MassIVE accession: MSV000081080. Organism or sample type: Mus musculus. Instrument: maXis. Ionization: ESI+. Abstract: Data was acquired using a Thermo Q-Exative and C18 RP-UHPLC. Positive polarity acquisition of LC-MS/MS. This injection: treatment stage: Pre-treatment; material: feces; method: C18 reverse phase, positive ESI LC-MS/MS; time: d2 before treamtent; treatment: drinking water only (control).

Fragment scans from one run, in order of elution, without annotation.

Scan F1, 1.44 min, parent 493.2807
84.0804[25],
98.0637[14],
98.0944[13],
113.0704[16],
129.1376[33],
162.0532[26],
162.0891[17],
186.0791[16],
188.0367[17],
198.1629[29],
212.1768[26],
238.1587[16],
240.1699[14],
246.0066[16],
247.1929[14],
251.0693[33],
252.0747[14],
264.0145[24],
265.0937[29],
282.0285[25],
286.0547[14],
314.0920[14],
453.0504[15],
464.2567[21],
476.0731[14],
476.2545[21],
477.2590[14],
493.2777[100]

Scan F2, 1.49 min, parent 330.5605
116.0473[5],
134.0620[6],
144.0440[7],
148.0382[5],
162.0552[100],
163.0590[15],
164.0699[6],
184.0055[8],
184.9925[6],
192.0314[4],
200.0049[12],
202.0180[13],
206.0121[5],
208.0598[18],
218.0127[11],
220.0294[19],
224.0210[5],
236.0228[14],
238.0391[15],
246.0067[18],
254.0339[18],
255.0359[4],
256.0493[4],
264.0191[26],
265.0179[5],
282.0286[41],
283.0322[5],
300.0410[11]

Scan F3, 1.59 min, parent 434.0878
162.0555[42],
163.0578[4],
190.0507[5],
208.0609[11],
230.0435[100],
231.0458[4],
246.0074[8],
264.0184[14],
282.0291[18]

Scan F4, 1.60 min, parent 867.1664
264.0182[4],
282.0283[7],
453.0609[100],
454.0636[26],
455.0657[5],
471.0713[30],
472.0749[6]

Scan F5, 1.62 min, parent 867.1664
264.0188[5],
282.0289[8],
453.0611[100],
454.0638[24],
455.0635[4],
471.0714[30],
472.0730[8]

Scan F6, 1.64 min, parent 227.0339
89.0400[3],
107.0489[3],
116.0497[24],
134.0595[11],
136.0755[4],
144.0436[33],
162.0550[100],
163.0585[12],
164.0639[4],
170.9959[5],
172.0090[12],
174.0232[10],
174.9868[4],
184.0078[13],
190.0181[5],
192.0338[13],
200.0022[7],
202.0165[23],
205.0045[7],
206.0118[16],
207.0131[3],
208.0292[6],
210.0453[8],
218.0142[14],
220.0296[17],
221.0297[4],
223.0157[3],
224.0216[9]

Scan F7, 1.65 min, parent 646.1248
162.0544[17],
208.0630[11],
230.0429[16],
264.0233[3],
268.0406[4],
282.0394[4],
383.0816[5],
384.0838[3],
391.0760[3],
393.0683[23],
394.0682[7],
395.0779[8],
411.0768[62],
412.0810[12],
413.0864[5],
437.0826[32],
438.0848[18],
439.0716[100],
440.0741[23],
440.1442[3],
441.0779[4],
453.0565[5],
457.0822[19],
458.0840[4],
475.0919[3]

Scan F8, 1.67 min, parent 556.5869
162.0560[100],
181.0508[10],
190.0493[27],
191.0612[10],
201.1351[10],
208.0585[28],
230.0414[22],
231.0473[14],
245.0163[16],
246.0100[15],
264.0192[39],
273.0259[38],
282.0260[12],
283.0335[10],
299.1460[11],
356.0428[10],
359.0395[20],
360.0427[13],
403.0349[16],
411.0834[14],
439.0631[11],
453.0604[11],
471.0704[11],
486.1458[11],
496.1070[15],
509.0168[18],
510.0201[13],
531.0184[11]

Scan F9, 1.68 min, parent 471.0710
162.0543[72],
170.0597[22],
188.0687[53],
219.9695[22],
230.0404[57],
233.9512[22],
235.9991[29],
240.0012[18],
246.0056[24],
247.9618[26],
262.0136[100],
263.0168[37],
264.0201[51],
267.1210[49],
267.9921[17],
282.0269[59],
377.0257[18],
379.0372[34],
380.0370[28],
381.0516[23],
395.0344[37],
396.0300[24],
397.0461[62],
398.0524[18],
423.0255[26],
424.0269[37],
453.0550[20],
469.0302[19]

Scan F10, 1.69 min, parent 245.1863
86.0960[4],
116.0489[19],
117.0542[4],
134.0602[14],
136.0753[6],
144.0440[25],
148.0396[5],
162.0554[100],
163.0582[15],
172.0074[6],
174.0216[10],
184.0072[10],
190.0165[9],
192.0336[11],
200.0016[13],
202.0179[16],
206.0123[11],
208.0276[6],
210.0459[8],
215.9955[3],
218.0105[13],
220.0282[18],
224.0217[18],
225.0278[4],
228.0549[6],
236.0235[15],
237.0250[4],
238.0385[17]

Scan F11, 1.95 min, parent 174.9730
78.9939[14],
88.9818[14],
98.9854[13],
102.0367[17],
104.0547[13],
115.9668[11],
119.0179[30],
120.0220[16],
120.9520[39],
128.0288[20],
128.9572[12],
133.0523[11],
133.9785[12],
138.9516[39],
140.9576[30],
142.9817[13],
143.0078[11],
144.0436[16],
145.0524[22],
146.0536[19],
154.9952[12],
156.9638[53],
157.8522[11],
158.9685[34],
162.0526[29],
162.7982[14],
166.0227[12],
174.9716[100]

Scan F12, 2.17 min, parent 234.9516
93.0563[12],
99.9867[18],
100.9911[12],
110.0734[11],
122.0702[21],
123.0904[12],
130.0635[15],
131.0379[12],
138.9621[15],
139.0511[12],
148.0679[12],
150.9126[17],
165.0686[12],
167.9146[12],
168.9760[17],
169.0142[13],
170.9641[19],
175.0483[13],
193.0285[11],
193.9450[22],
194.9502[11],
198.9289[38],
200.9283[23],
202.0244[11],
204.9577[16],
208.0313[14],
216.9417[26],
234.9519[100]

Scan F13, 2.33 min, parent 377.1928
84.0453[15],
84.0770[10],
99.0451[24],
112.0470[9],
112.0750[9],
116.0717[18],
117.0557[44],
130.0489[12],
132.1013[18],
140.0669[11],
147.0778[12],
154.0845[23],
157.0589[9],
168.1013[11],
182.0807[19],
188.0894[16],
200.0901[27],
200.1281[10],
202.1095[23],
216.0885[19],
218.1024[100],
219.1044[13],
228.0867[14],
262.1307[11],
297.9442[9],
331.1835[10],
331.2193[11],
360.1777[9]

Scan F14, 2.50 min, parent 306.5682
91.0592[6],
128.0497[16],
132.0429[9],
137.0594[8],
139.0213[6],
146.0596[100],
147.0639[7],
148.0720[7],
153.0118[5],
161.0956[6],
184.0083[29],
186.1120[6],
190.0482[7],
192.0649[18],
202.0174[44],
203.0198[8],
207.0509[8],
220.0309[31],
221.0383[5],
228.1585[10],
230.0135[19],
238.0383[13],
240.0511[10],
248.0240[20],
266.0343[34],
267.0410[12],
284.0466[6],
298.0512[5]

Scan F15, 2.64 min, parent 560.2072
110.0694[9],
156.0113[10],
169.0964[9],
180.0885[10],
191.0862[7],
201.0544[87],
226.1138[8],
230.0272[7],
256.0604[23],
265.0851[9],
282.0841[7],
289.1960[8],
291.0661[15],
293.0118[11],
296.1008[14],
297.1108[23],
298.1128[16],
309.1168[12],
315.1317[9],
323.0902[68],
324.0974[25],
368.1136[10],
394.1685[12],
422.1606[92],
423.1626[28],
439.1854[100],
440.1877[27],
441.1937[9]

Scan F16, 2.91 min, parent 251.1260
81.0424[17],
86.0978[17],
86.9947[17],
96.0817[18],
107.0482[27],
117.0645[23],
136.0829[23],
145.1002[37],
147.0439[32],
148.0897[18],
149.0735[20],
157.0930[17],
166.0764[19],
173.0891[17],
177.0255[100],
187.0128[17],
190.0328[49],
194.0278[29],
195.0083[25],
198.9256[19],
204.0441[19],
216.9397[41],
223.0260[17],
225.0902[21],
234.9525[83],
235.9556[22],
236.0369[35],
241.0355[23]

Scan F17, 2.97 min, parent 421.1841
95.0866[27],
118.0634[22],
125.0212[22],
129.1032[31],
137.0238[21],
137.0592[29],
140.0697[31],
147.1129[28],
156.0751[23],
157.0776[23],
159.0896[28],
162.0920[25],
175.1151[25],
227.0803[33],
227.1194[22],
244.0816[24],
259.1715[22],
267.0652[25],
273.1322[24],
279.1125[31],
295.1943[22],
319.0730[22],
376.1399[26],
383.0591[25],
401.0646[21],
403.1759[53],
404.1737[31],
421.1835[100]

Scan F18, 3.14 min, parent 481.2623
102.0548[4],
110.0719[10],
136.0770[4],
138.1314[6],
145.0288[7],
153.0883[4],
159.0896[10],
160.0950[5],
177.0548[12],
187.0953[4],
193.0811[6],
196.0676[5],
196.1345[4],
221.0980[5],
231.9341[5],
238.1822[4],
240.1312[5],
262.0344[4],
285.1585[5],
287.1114[4],
304.1056[4],
305.1245[5],
326.1570[5],
333.1358[4],
348.1536[4],
406.1168[5],
428.8365[4],
481.2614[100]

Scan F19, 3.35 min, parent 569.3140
81.0460[9],
84.0812[9],
115.0853[12],
136.0764[10],
137.0616[9],
173.0995[12],
187.1066[19],
200.0898[10],
201.0916[11],
204.0923[9],
207.1108[9],
211.1047[10],
213.0858[10],
213.1232[10],
213.1693[12],
215.1368[10],
229.1236[9],
231.0947[12],
254.1141[9],
288.2192[9],
299.1099[9],
329.1795[9],
345.0597[9],
364.1119[9],
423.1041[11],
567.1803[9],
567.3031[10],
569.3133[100]

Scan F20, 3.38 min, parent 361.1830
93.0722[4],
98.0776[4],
114.0607[4],
120.0858[6],
133.0321[5],
137.0599[15],
146.0572[4],
155.0571[5],
169.0381[5],
171.1876[4],
175.0414[5],
182.0849[6],
211.0733[4],
216.1406[6],
237.0417[5],
262.0339[5],
289.1623[100],
290.1628[14],
291.1696[5],
303.1741[5],
304.1179[5],
317.1287[7],
323.1148[5],
325.1116[5],
331.1648[6],
344.1912[5],
359.2112[5],
361.1833[61]

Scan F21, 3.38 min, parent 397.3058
86.0957[49],
91.0535[96],
105.0680[47],
107.0478[43],
110.0705[71],
117.0703[50],
119.0844[51],
120.0776[50],
125.0712[54],
130.0867[54],
133.1017[46],
143.1209[48],
155.0695[49],
156.0751[51],
159.1158[69],
162.0571[50],
168.0885[43],
180.0960[45],
184.1226[50],
213.0870[44],
258.0875[54],
267.0833[48],
281.0904[100],
315.1015[50],
337.1513[43],
344.2555[49],
395.1599[46],
395.2424[58]

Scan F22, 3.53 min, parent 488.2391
84.0798[6],
86.0949[6],
102.0583[7],
108.0440[19],
109.0503[8],
116.0694[11],
120.0428[7],
120.0796[15],
122.0595[30],
126.0546[15],
138.0544[24],
139.0579[5],
166.0500[100],
167.0504[13],
170.1209[5],
199.1442[7],
205.1362[5],
219.0155[5],
227.1418[5],
233.1283[9],
241.1104[7],
243.0895[9],
294.1880[6],
295.1650[11],
297.1431[5],
341.1703[12],
485.2458[7],
488.2367[25]

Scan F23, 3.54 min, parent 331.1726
81.0692[3],
107.0512[3],
114.0812[3],
116.0736[3],
120.0773[6],
132.0901[4],
146.0235[3],
154.0832[3],
159.1143[4],
164.0719[5],
173.0470[4],
189.0387[3],
194.0737[4],
195.1088[5],
197.0868[3],
222.1421[3],
227.0558[3],
238.0967[3],
245.0635[4],
247.0766[5],
251.1375[4],
257.1047[3],
259.1512[100],
260.1530[20],
273.1743[6],
294.0602[5],
309.0499[3],
331.1718[71]

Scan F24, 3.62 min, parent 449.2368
116.0709[5],
146.0614[5],
146.0784[8],
151.1236[4],
175.1229[5],
180.1019[12],
222.1483[5],
240.0838[8],
241.0652[5],
258.1487[5],
261.1266[4],
272.0993[6],
275.1630[5],
319.1744[6],
327.1200[15],
329.0823[5],
336.1385[6],
341.0771[5],
345.1311[6],
345.1679[4],
347.1185[5],
363.1754[5],
371.1967[4],
377.2145[100],
378.2183[27],
385.1260[5],
389.2334[4],
449.2356[80]

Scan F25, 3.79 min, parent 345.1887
273.1678[100],
274.1706[11],
345.1886[66]

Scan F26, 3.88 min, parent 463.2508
100.0762[5],
133.0334[3],
133.0973[3],
146.0806[3],
193.1016[4],
205.0931[3],
231.1079[3],
303.1926[4],
333.1845[3],
391.2303[100],
392.2347[19],
393.2340[4],
402.2181[3],
447.2306[4],
460.2769[4],
461.2979[32],
463.2509[82]

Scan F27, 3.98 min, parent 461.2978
107.0885[3],
110.0672[3],
111.0445[5],
120.0808[7],
153.0992[4],
159.1154[4],
161.0576[4],
169.0987[5],
175.0494[3],
177.0555[4],
183.0701[3],
197.1321[3],
199.0403[4],
213.1264[5],
274.1829[3],
288.1445[3],
289.1606[3],
301.1856[4],
303.1310[4],
303.1944[10],
308.1282[3],
371.2617[3],
391.2344[3],
443.2457[4],
447.1477[4],
448.1557[5],
459.2853[7],
461.2974[100]

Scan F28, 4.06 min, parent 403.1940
199.1077[3],
273.1354[3],
273.1678[11],
285.1127[3],
331.1735[100],
332.1774[12],
333.1818[5],
345.1872[7],
357.1925[3],
401.2506[8],
403.1947[45]

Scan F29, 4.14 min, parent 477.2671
144.1029[3],
180.1037[3],
181.1047[4],
229.0742[6],
230.0787[4],
247.0868[5],
333.1741[5],
334.1742[3],
351.1864[9],
352.1898[5],
369.1971[8],
405.2460[100],
406.2480[24],
475.2833[4],
477.2672[97]

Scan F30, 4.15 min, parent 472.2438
120.0809[7],
121.0986[5],
124.0751[7],
156.0790[6],
168.0663[8],
180.1022[100],
181.1073[12],
211.0632[14],
229.0745[23],
232.0979[7],
247.0836[12],
253.1100[9],
262.1051[7],
265.1507[6],
272.1289[6],
287.1536[7],
303.1715[18],
333.1738[19],
347.1641[20],
351.1840[35],
352.1843[6],
369.1926[20],
373.1965[5],
387.2014[8],
433.1544[15],
434.1648[5],
451.1652[12],
458.1375[5]

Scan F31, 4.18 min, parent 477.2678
130.0659[3],
137.0594[4],
145.1031[3],
155.0847[3],
161.0933[2],
177.0624[3],
180.1027[3],
187.1420[2],
213.0971[2],
229.0740[2],
247.0849[3],
253.0938[2],
271.0568[2],
273.1050[3],
334.1780[3],
344.1738[2],
347.2051[4],
351.1878[7],
352.1879[3],
369.0650[5],
369.1886[5],
405.2461[70],
406.2517[19],
407.2487[5],
419.2578[3],
475.2764[5],
475.3044[4],
477.2673[100]

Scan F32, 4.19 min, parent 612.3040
116.0712[3],
147.0732[2],
171.1152[2],
177.0526[2],
180.1019[2],
202.0858[9],
206.1154[2],
210.0766[4],
263.1433[2],
311.1756[4],
313.1552[2],
315.1679[2],
321.1598[2],
325.1525[5],
365.1461[17],
366.1546[11],
367.1626[3],
379.0919[2],
387.0732[2],
451.2339[2],
490.2307[9],
491.2352[7],
492.2456[2],
567.3188[3],
568.3184[2],
569.3282[3],
610.3453[2],
612.3050[100]

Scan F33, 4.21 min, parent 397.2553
101.0293[6],
103.0595[6],
109.1021[9],
116.0687[6],
124.0797[5],
130.0670[6],
131.0870[6],
133.0972[5],
143.0865[6],
144.0798[7],
162.0966[5],
165.1287[8],
173.0580[7],
175.1108[6],
207.1142[6],
233.1489[6],
253.1902[5],
260.2066[6],
261.1547[7],
263.0843[11],
271.1186[5],
272.1260[5],
344.2576[12],
362.2851[7],
379.2976[7],
381.2612[7],
395.2386[28],
397.2560[100]

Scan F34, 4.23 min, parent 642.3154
86.0979[2],
116.0727[2],
137.0594[2],
166.0858[2],
178.0571[3],
180.1055[2],
181.0460[2],
187.1411[3],
195.0659[2],
205.0821[2],
217.0859[3],
220.1383[2],
230.0976[2],
267.1653[2],
307.0966[2],
323.0961[2],
330.1443[2],
344.1672[2],
347.1510[2],
349.1277[2],
428.1658[2],
431.6694[2],
435.2888[2],
530.2020[2],
610.8791[2],
627.2892[2],
640.3507[2],
642.3159[100]

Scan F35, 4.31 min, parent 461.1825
116.0671[29],
129.0558[21],
133.1040[36],
136.0640[25],
137.0596[31],
145.0986[37],
153.0387[21],
156.0788[23],
175.0730[21],
185.1344[27],
187.1480[23],
196.1168[26],
223.1229[22],
256.0489[21],
256.0956[21],
273.1666[21],
286.1808[55],
301.1653[29],
304.1896[38],
306.0992[24],
307.1022[28],
353.1001[21],
364.1379[26],
373.1455[24],
393.1601[30],
438.6748[25],
459.2856[66],
461.1797[100]

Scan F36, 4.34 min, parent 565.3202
115.0856[11],
131.0504[10],
137.0584[37],
138.0633[10],
175.0734[10],
177.0549[38],
207.0759[16],
250.1439[10],
251.1225[12],
259.1074[14],
259.1644[18],
293.1486[11],
301.1078[10],
311.1822[11],
411.2242[15],
425.1996[11],
429.2231[12],
493.2969[43],
494.3022[13],
527.2031[12],
545.2032[13],
547.3300[10],
548.3319[11],
549.3408[13],
562.2982[14],
563.3079[27],
563.3555[72],
565.3245[100]

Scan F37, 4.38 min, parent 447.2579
159.1171[4],
317.1968[4],
367.1808[3],
369.1989[4],
375.2361[100],
375.2829[7],
376.2376[19],
377.2415[6],
414.3341[3],
445.2530[4],
447.2579[71]

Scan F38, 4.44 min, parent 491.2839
120.0797[3],
161.1342[3],
351.1833[6],
369.1928[4],
419.2627[91],
420.2647[20],
421.2687[3],
489.3150[3],
491.2831[100]

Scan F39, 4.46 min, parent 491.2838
120.0809[3],
121.0851[2],
128.0712[3],
146.0573[3],
149.0979[2],
175.1483[3],
204.0661[5],
229.0765[3],
239.1771[2],
241.1617[3],
243.1763[3],
255.1696[3],
287.1595[3],
312.1899[3],
351.1840[6],
367.1274[12],
368.1342[10],
369.1409[4],
369.1909[6],
409.2480[2],
419.2616[77],
420.2645[23],
421.2679[4],
433.2771[5],
434.2830[3],
447.2639[4],
489.3177[8],
491.2832[100]

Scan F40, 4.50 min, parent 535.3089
128.0708[5],
142.9380[15],
144.9349[4],
147.0431[2],
155.0871[2],
180.0988[2],
203.1451[2],
264.1241[2],
361.1885[2],
371.2541[4],
411.2477[3],
412.2533[3],
413.2683[2],
429.2265[3],
436.2377[3],
439.1901[2],
451.3120[3],
463.2878[53],
464.2923[15],
465.2901[2],
497.2851[3],
515.3040[2],
532.2047[6],
533.1965[2],
533.3026[5],
533.3422[5],
533.3779[8],
535.3090[100]

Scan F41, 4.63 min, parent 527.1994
159.1184[9],
175.1493[9],
199.1504[8],
213.1589[9],
227.1805[9],
297.2171[8],
316.0574[10],
331.0821[43],
332.0845[9],
355.2627[75],
356.2685[25],
393.2102[44],
395.2409[10],
411.2202[90],
412.2227[25],
413.2658[10],
427.2139[8],
429.2303[99],
430.2323[25],
445.2270[10],
447.2393[64],
448.2466[27],
465.2523[22],
491.1813[9],
493.2107[9],
509.1871[32],
510.1963[9],
527.1985[100]

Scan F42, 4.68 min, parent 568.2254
355.2620[12],
393.2110[39],
394.2129[10],
411.2209[98],
412.2240[24],
429.2313[86],
429.2831[4],
430.2347[23],
431.2397[5],
445.2217[11],
447.2419[70],
448.2449[18],
449.2495[6],
465.2504[18],
466.2574[4],
469.2924[6],
491.1764[20],
492.1786[5],
509.1881[36],
510.1905[17],
511.1917[5],
527.1997[100],
528.2011[45],
529.2008[13],
543.1915[6],
545.2092[50],
546.2128[18],
565.3729[6]

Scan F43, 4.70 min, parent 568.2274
355.2643[10],
356.2663[6],
393.2107[29],
394.2160[11],
411.2219[91],
412.2244[28],
413.2259[7],
427.2164[6],
429.2315[94],
430.2359[24],
445.2272[8],
447.2422[55],
448.2429[16],
465.2537[18],
469.2903[6],
491.1760[17],
492.1835[7],
509.1881[36],
510.1900[15],
511.1891[5],
527.1990[100],
528.2015[27],
529.2000[14],
543.1916[6],
545.2069[60],
546.2116[12],
547.2120[6],
565.3768[6]

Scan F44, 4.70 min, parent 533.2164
142.9389[100],
144.9344[4],
145.1123[3],
162.0542[4],
208.0570[3],
210.1452[4],
212.1285[4],
228.1589[9],
240.1920[5],
341.2399[10],
342.2410[4],
355.2632[5],
356.2633[4],
373.2694[4],
411.2284[6],
413.2655[17],
414.2738[4],
415.2401[5],
417.2353[4],
450.2404[4],
465.2450[4],
513.3225[5],
514.3224[3],
530.3118[4],
531.2463[5],
531.3353[18],
531.3533[13],
533.2130[22]

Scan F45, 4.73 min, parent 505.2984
355.2627[12],
356.2657[7],
375.2335[4],
381.1905[4],
385.2227[3],
411.2533[4],
433.2778[96],
434.2802[17],
435.2823[5],
447.2773[3],
503.3360[6],
505.2984[100]

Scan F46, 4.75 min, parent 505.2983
118.0834[3],
119.0873[3],
133.1032[5],
145.1026[8],
149.0964[3],
159.1167[5],
173.1338[3],
177.1307[3],
245.1536[5],
261.1870[4],
275.2019[3],
337.2498[3],
355.2610[18],
356.2661[4],
373.2724[3],
374.2760[3],
385.2246[3],
411.2519[7],
429.2580[3],
433.2775[74],
434.2807[17],
435.2812[6],
447.2539[3],
447.2944[8],
502.3195[3],
503.2977[8],
503.3380[3],
505.2987[100]

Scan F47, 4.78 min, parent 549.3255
133.1033[2],
147.1140[2],
148.0804[2],
175.1124[2],
177.0548[4],
281.0743[2],
317.1549[2],
318.1434[2],
353.2433[2],
355.2639[6],
370.1321[2],
373.2706[2],
377.2283[2],
379.2427[2],
394.2832[2],
411.2208[3],
427.1765[2],
447.2749[2],
448.2419[2],
477.3036[45],
478.3071[12],
479.3135[5],
529.2989[2],
529.3475[3],
546.3327[3],
547.2589[2],
547.3599[15],
549.3256[100]

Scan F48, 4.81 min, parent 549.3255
135.1166[3],
137.0582[5],
163.0749[3],
177.0560[3],
188.0318[3],
217.1187[3],
271.1459[3],
295.1646[3],
355.2670[5],
365.2260[3],
377.2033[3],
407.1673[3],
413.2649[4],
430.2949[3],
431.2313[3],
445.2019[3],
448.2385[3],
477.3046[31],
478.3091[8],
491.3202[3],
492.2277[3],
492.3180[3],
494.2068[3],
528.2072[4],
529.3460[3],
547.3626[21],
547.4303[3],
549.3260[100]

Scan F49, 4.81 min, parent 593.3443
142.9382[3],
166.0845[3],
299.1380[5],
301.1063[5],
302.1424[3],
303.1690[3],
343.1660[10],
344.1721[16],
345.1787[8],
355.2622[7],
356.2634[3],
383.0807[3],
463.2901[3],
466.2332[15],
467.2393[7],
468.2539[5],
469.2051[2],
469.2555[4],
470.2691[6],
471.2778[3],
471.3074[3],
521.3313[41],
522.3359[11],
523.3367[3],
547.3310[3],
549.1832[3],
591.3171[5],
593.3511[100]

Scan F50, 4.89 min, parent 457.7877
121.0719[35],
133.0993[56],
137.0611[35],
137.0992[42],
145.0955[40],
147.1159[68],
149.0963[35],
149.1367[41],
161.1339[66],
169.0929[68],
177.1245[35],
201.1254[50],
203.1366[38],
204.1423[37],
219.1012[37],
269.1891[35],
286.1597[37],
297.1926[52],
328.1655[36],
333.1701[55],
353.2433[38],
355.2647[58],
387.2339[40],
389.2517[100],
417.2616[45],
429.2297[47],
447.2419[44],
455.2580[35]

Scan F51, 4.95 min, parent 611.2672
136.9221[100],
149.0954[22],
154.9327[65],
159.1192[47],
166.0896[51],
168.1007[33],
172.9443[50],
177.1298[23],
177.9473[62],
180.1037[47],
190.9540[37],
195.9558[63],
213.9732[36],
301.1562[68],
347.1607[28],
381.1413[24],
393.2180[24],
395.2217[49],
411.1977[34],
413.2354[69],
429.2269[27],
431.2517[30],
493.1922[46],
511.2021[47],
512.2009[25],
529.2116[28],
529.2983[23],
549.3108[23]
